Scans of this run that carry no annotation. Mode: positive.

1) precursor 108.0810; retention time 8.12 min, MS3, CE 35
93.0582  595
108.0812  1000

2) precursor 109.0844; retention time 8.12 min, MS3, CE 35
52.3318  519
53.6833  554
89.6351  588
109.0843  1000

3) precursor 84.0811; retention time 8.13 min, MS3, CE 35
50.7775  723
54.1763  865
56.5058  866
84.0811  1000

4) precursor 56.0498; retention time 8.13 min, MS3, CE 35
50.8157  1000

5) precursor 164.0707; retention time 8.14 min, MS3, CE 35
53.5072  74
71.5407  83
84.8582  80
91.0540  106
136.0753  1000
137.0396  101
139.0549  200
140.0497  162
154.0646  148

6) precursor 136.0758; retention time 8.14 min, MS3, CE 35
74.5108  604
77.0389  780
91.0543  1000
95.0486  666
136.0771  782

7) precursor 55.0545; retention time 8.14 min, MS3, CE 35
50.2533  817
50.7651  684
51.9617  1000
53.1194  702
53.2060  759

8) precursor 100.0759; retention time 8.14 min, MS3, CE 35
55.0547  181
56.0499  431
88.2483  125
100.0759  1000

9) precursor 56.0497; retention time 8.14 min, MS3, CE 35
51.4315  394
52.3742  376
56.0498  1000

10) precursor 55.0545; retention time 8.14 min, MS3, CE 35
51.0942  756
53.2967  1000

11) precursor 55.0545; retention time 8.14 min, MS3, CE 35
53.0392  1000

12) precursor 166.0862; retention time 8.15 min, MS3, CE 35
93.0574  85
96.0810  1000
106.0654  922
107.0731  369
120.0807  239
121.0894  83
122.0965  68
124.0756  331
148.0772  105
166.0894  296

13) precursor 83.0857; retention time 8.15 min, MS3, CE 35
55.0544  1000
70.2541  104

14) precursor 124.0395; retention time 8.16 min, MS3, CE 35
56.1737  54
72.5751  55
78.0343  264
80.0497  504
96.0444  108
124.0393  1000

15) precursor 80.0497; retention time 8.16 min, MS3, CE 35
53.0389  151
67.4616  24
80.0497  1000

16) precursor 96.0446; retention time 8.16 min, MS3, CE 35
68.0500  140
78.0339  165
78.8790  53
96.0445  1000

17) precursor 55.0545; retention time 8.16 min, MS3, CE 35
52.5700  1000

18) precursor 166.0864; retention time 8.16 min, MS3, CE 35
81.0584  43
96.0809  1000
106.0651  233
107.0728  133
120.0811  118
121.0878  47
122.0972  74
124.0758  287
148.0776  55
166.0871  86

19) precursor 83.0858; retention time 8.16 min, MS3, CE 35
55.0546  1000
77.1688  216

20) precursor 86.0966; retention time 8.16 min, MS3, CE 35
52.2601  883
56.2532  877
56.3642  979
60.4940  917
69.0649  949
70.1079  1000
73.8506  892
74.4798  877
75.7144  884
78.1527  922

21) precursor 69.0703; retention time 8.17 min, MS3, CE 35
50.6263  799
52.1497  802
53.7638  845
54.0548  903
55.5213  813
56.3349  1000
59.2486  857
63.7244  833
64.7030  972
65.0774  887

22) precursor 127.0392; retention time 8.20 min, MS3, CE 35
53.0389  120
54.4445  55
58.9661  55
81.0329  55
109.0279  92
127.0388  1000

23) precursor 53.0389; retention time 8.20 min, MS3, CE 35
51.0231  994
51.4920  979
53.0386  1000

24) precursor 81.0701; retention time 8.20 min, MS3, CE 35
53.0389  931
79.0542  1000
81.0707  695

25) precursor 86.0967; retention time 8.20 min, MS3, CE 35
86.0969  1000

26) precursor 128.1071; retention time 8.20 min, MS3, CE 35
56.5083  966
61.5046  842
62.9517  812
71.2064  857
79.8254  868
84.9781  854
92.4791  848
93.8136  823
117.4198  1000
121.4606  980

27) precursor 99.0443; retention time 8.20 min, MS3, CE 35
53.3809  816
54.7041  767
55.9390  1000
57.7660  831
62.3620  773
69.3478  814
78.2092  798
87.4151  897
94.0981  809
96.4695  869

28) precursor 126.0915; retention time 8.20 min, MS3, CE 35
53.8857  727
55.5717  1000
64.2632  724
67.0531  770
77.4592  802

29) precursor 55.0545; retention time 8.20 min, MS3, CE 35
51.0232  1000

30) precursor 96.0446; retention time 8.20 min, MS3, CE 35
78.0344  571
96.0445  1000

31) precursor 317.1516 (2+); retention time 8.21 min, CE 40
55.0545  1000
79.0144  69
83.0858  458
96.1911  56
100.0597  58
126.0916  299
135.0390  62
178.2865  161
480.5465  66
586.7456  73

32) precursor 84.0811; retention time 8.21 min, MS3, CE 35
55.0546  70
56.0498  413
67.0540  36
78.9715  25
82.0658  78
84.0810  1000

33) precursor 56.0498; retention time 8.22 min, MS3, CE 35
51.8963  886
53.3889  1000
54.1026  985

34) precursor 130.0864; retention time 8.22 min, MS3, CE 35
50.3317  1000
53.3283  920
54.1434  836
56.1876  839
69.3548  911
79.1951  873
82.1811  920
107.0442  929
113.2413  871
117.8764  840

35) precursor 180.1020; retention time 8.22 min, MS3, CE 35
107.0737  111
110.0964  224
120.0808  911
121.0888  1000
134.0975  126
136.1124  93
138.0912  524
162.0916  119
178.2697  230
180.1021  708

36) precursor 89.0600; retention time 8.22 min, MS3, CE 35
60.2543  1000
75.7877  954

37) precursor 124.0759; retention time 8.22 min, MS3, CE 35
54.1148  820
55.5836  756
58.6145  876
81.0578  1000
94.6365  871

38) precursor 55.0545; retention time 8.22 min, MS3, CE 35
51.5349  1000
52.3483  912

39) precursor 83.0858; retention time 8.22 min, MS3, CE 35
50.5444  778
52.0577  829
53.3462  776
54.4150  772
55.1422  781
57.7809  833
63.0916  826
64.8518  859
67.8227  1000
71.1717  770

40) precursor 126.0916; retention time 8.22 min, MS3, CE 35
86.2278  846
93.0121  1000

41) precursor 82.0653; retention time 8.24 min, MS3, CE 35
71.8337  933
80.0491  1000

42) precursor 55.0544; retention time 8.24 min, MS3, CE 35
50.1591  836
50.3063  883
52.6927  963
53.3768  1000

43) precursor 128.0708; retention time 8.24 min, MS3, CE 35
62.2848  1000
98.3331  856

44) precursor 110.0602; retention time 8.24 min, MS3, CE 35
61.9119  436
110.0607  1000

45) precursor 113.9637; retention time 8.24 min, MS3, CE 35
54.0296  172
72.9374  1000

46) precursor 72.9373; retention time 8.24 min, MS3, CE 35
53.2991  493
53.4483  488
56.5785  537
57.8589  528
59.5052  473
61.3590  551
64.0832  574
65.6843  543
71.2306  474
72.9371  1000

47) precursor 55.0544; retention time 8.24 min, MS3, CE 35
51.2499  808
51.8069  833
52.0053  1000
52.0549  903
52.0603  958

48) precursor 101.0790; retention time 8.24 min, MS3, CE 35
59.2191  830
59.2942  896
62.8618  843
63.2044  935
63.2549  848
65.1167  834
66.5076  831
75.6625  1000
83.8185  981
89.2712  845

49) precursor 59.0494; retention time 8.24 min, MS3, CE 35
50.1599  792
51.1499  802
52.2884  957
53.2260  1000
53.8798  875
54.0723  748
55.4647  859
56.2983  838
56.3398  930

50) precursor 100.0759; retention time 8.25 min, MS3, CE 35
55.0551  133
56.0497  339
58.9890  113
83.0224  112
100.0759  1000

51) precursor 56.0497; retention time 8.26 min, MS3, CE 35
56.0496  1000

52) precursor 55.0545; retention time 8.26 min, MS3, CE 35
50.6309  861
50.6832  1000
50.7500  839
51.6765  839
51.9918  912
52.8871  792

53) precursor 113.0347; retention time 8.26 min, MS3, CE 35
51.7703  843
55.0571  786
58.3867  777
60.4652  931
65.3445  786
68.0340  752
79.5767  814
88.5861  915
90.7264  1000
104.0557  833

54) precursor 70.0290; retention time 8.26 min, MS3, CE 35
70.0289  1000

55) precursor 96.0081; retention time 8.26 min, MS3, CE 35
55.9969  988
61.6577  873
62.2164  927
68.0676  867
69.8648  850
72.0966  951
79.7365  971
85.2666  1000
90.1995  965
90.8453  846

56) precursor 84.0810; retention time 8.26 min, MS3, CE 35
59.7281  1000
73.5790  936

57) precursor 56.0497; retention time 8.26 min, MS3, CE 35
52.0919  1000
53.6985  771

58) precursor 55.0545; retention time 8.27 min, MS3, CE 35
50.0479  845
50.2007  1000
52.0366  962
52.6804  845
52.7530  861
55.0545  969

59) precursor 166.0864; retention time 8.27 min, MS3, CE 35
79.0544  53
93.0576  59
96.0810  1000
106.0652  743
107.0731  359
120.0810  216
121.0898  59
122.0970  108
124.0759  330
148.0766  76

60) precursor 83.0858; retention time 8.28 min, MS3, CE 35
55.0545  1000
58.0587  80
73.9007  92

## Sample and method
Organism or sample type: Homo sapiens
MS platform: Thermo Fusion Tribrid Orbitrap
Study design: Untargeted metabolomics of human feces was used to find candidate activators of the aryl hydrocarbon receptor produced by gut microbiota. Feces came from people at risk for cardiovascular disease in a crossover feeding trial with defined diets.
Extract: 80% methanol with 0.1% formic acid
Material: feces
This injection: treatment: defined diet; chromatography: Reversed phase; BEH C18 column (2.1 × 100 mm, 1.7 µm particle size; )
Data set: Global profiling for human feces
Repository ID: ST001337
